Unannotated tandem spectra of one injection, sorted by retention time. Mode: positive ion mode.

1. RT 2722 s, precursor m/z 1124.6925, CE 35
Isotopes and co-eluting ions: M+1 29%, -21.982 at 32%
    [995.628:78]
    [1065.792:251]
    [1066.652:1000]
    [1096.594:40]
    [1105.921:45]
    [1106.649:228]

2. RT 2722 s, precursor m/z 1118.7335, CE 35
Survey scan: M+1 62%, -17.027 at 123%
    [418.738:1000]
    [609.064:661]
    [746.350:188]
    [829.528:549]
    [939.719:229]
    [958.232:310]
    [983.415:107]
    [1007.539:639]
    [1044.438:265]
    [1073.665:687]
    [1100.366:188]

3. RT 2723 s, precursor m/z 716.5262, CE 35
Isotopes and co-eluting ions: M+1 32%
    [575.403:1000]

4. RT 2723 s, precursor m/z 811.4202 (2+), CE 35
    [666.309:120]
    [680.209:521]
    [680.894:121]
    [722.775:126]
    [723.528:44]
    [728.235:49]
    [736.773:1000]
    [737.488:290]
    [788.518:234]
    [793.326:54]
    [794.025:80]
    [801.860:43]
    [995.439:50]
    [1066.532:77]
    [1164.587:89]
    [1165.544:179]
    [1166.525:60]
    [1222.515:92]

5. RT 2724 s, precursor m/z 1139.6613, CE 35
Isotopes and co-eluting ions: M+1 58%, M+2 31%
    [1010.420:51]
    [1081.552:1000]
    [1121.557:371]

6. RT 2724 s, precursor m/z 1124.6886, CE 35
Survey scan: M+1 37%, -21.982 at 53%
    [995.566:63]
    [1038.682:41]
    [1065.716:244]
    [1066.606:1000]
    [1105.752:46]
    [1106.621:258]

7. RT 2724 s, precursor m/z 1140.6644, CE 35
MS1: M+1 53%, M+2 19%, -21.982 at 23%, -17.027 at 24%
    [1081.562:1000]
    [1082.585:927]
    [1121.594:370]
    [1122.561:396]

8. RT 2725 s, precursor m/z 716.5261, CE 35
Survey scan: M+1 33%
    [575.426:1000]

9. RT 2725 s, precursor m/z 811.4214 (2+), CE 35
    [666.186:97]
    [679.840:80]
    [680.452:450]
    [723.048:113]
    [728.103:53]
    [736.946:1000]
    [788.373:119]
    [789.115:57]
    [793.644:109]
    [1066.432:68]
    [1164.559:66]
    [1165.558:143]
    [1166.599:44]
    [1222.454:60]

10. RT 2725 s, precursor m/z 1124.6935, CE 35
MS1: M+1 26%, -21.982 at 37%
    [995.526:67]
    [1066.570:1000]
    [1106.619:245]

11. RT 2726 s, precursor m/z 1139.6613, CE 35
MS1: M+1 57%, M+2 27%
    [1081.528:1000]
    [1121.595:368]

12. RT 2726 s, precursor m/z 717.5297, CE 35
    [575.662:247]
    [576.443:1000]

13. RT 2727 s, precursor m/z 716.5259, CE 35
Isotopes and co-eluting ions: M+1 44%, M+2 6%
    [575.398:1000]

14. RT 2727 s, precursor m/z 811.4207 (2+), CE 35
    [666.406:158]
    [679.926:124]
    [680.594:430]
    [722.950:144]
    [727.989:44]
    [736.911:1000]
    [737.968:69]
    [788.397:159]
    [789.037:48]
    [793.756:72]
    [1066.464:67]
    [1164.502:68]
    [1165.591:165]
    [1166.468:41]
    [1222.541:80]

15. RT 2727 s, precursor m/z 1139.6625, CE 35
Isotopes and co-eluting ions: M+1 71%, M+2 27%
    [1010.582:45]
    [1081.528:1000]
    [1121.584:392]

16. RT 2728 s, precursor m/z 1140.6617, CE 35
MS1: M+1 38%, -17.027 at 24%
    [1011.585:46]
    [1081.525:443]
    [1082.555:1000]
    [1121.557:180]
    [1122.573:401]

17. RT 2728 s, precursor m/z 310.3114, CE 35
    [135.152:59]
    [149.172:92]
    [163.166:63]
    [177.127:107]
    [202.039:60]
    [204.137:86]
    [209.139:55]
    [226.275:40]
    [240.188:60]
    [244.026:154]
    [246.175:290]
    [247.065:60]
    [254.217:52]
    [267.959:227]
    [275.295:655]
    [281.993:489]
    [293.260:1000]

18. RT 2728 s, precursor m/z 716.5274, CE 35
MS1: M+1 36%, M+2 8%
    [575.453:1000]

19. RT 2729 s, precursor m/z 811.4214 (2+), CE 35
    [666.451:127]
    [680.362:538]
    [722.839:127]
    [736.905:1000]
    [738.053:41]
    [788.300:146]
    [788.998:65]
    [793.652:60]
    [1065.384:41]
    [1066.453:44]
    [1164.523:57]
    [1165.490:134]
    [1166.572:46]
    [1222.535:68]

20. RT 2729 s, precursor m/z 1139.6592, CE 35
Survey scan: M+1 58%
    [1010.481:40]
    [1081.552:1000]
    [1082.536:41]
    [1121.592:415]

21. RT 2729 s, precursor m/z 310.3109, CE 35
    [135.117:61]
    [163.171:61]
    [177.174:85]
    [184.228:42]
    [198.199:50]
    [202.063:54]
    [203.977:72]
    [209.097:62]
    [212.161:60]
    [240.109:43]
    [244.031:130]
    [246.018:286]
    [247.160:62]
    [267.964:230]
    [275.290:709]
    [282.009:474]
    [293.322:1000]

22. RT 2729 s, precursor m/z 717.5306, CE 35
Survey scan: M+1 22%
    [575.594:154]
    [576.434:1000]

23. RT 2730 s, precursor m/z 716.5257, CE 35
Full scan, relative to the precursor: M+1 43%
    [575.520:1000]

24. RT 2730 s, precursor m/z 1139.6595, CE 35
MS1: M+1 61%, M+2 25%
    [1081.506:1000]
    [1082.437:42]
    [1121.601:375]

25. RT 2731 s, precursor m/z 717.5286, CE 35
    [575.685:230]
    [576.457:1000]

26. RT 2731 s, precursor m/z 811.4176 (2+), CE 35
    [665.987:65]
    [666.620:100]
    [679.945:185]
    [680.590:376]
    [722.994:185]
    [728.495:45]
    [736.336:209]
    [736.995:1000]
    [788.299:141]
    [788.999:65]
    [793.992:81]
    [1066.467:66]
    [1164.530:101]
    [1165.540:177]
    [1166.494:48]
    [1222.519:86]

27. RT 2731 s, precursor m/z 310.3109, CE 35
    [135.136:79]
    [177.161:66]
    [184.210:58]
    [201.967:50]
    [204.065:83]
    [209.183:45]
    [212.253:64]
    [226.205:60]
    [240.159:72]
    [244.072:100]
    [245.990:180]
    [246.972:44]
    [254.193:42]
    [267.991:165]
    [275.296:804]
    [282.045:348]
    [293.234:1000]

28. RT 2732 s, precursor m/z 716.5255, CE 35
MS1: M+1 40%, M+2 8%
    [575.466:1000]

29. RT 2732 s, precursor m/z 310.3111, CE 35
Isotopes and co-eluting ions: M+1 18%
    [123.126:51]
    [135.122:59]
    [170.177:48]
    [177.215:73]
    [184.237:54]
    [202.066:42]
    [204.090:102]
    [205.223:50]
    [226.131:60]
    [240.269:60]
    [244.024:104]
    [245.004:46]
    [246.027:211]
    [247.105:50]
    [267.980:145]
    [275.301:721]
    [281.993:359]
    [293.224:1000]

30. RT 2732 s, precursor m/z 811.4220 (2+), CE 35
    [666.551:172]
    [680.229:522]
    [681.051:173]
    [722.981:189]
    [727.977:66]
    [736.769:1000]
    [737.469:370]
    [788.554:245]
    [793.276:70]
    [793.989:97]
    [802.203:41]
    [1065.507:53]
    [1066.474:79]
    [1164.481:93]
    [1165.558:237]
    [1166.572:61]
    [1222.539:104]

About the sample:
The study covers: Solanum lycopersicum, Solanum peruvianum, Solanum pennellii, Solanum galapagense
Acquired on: LTQ-FT (Thermo Fisher Scientific)
Run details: organism: Solanum pimpinellifolium; cultivar: LA1589; tissue: fruit
Dataset: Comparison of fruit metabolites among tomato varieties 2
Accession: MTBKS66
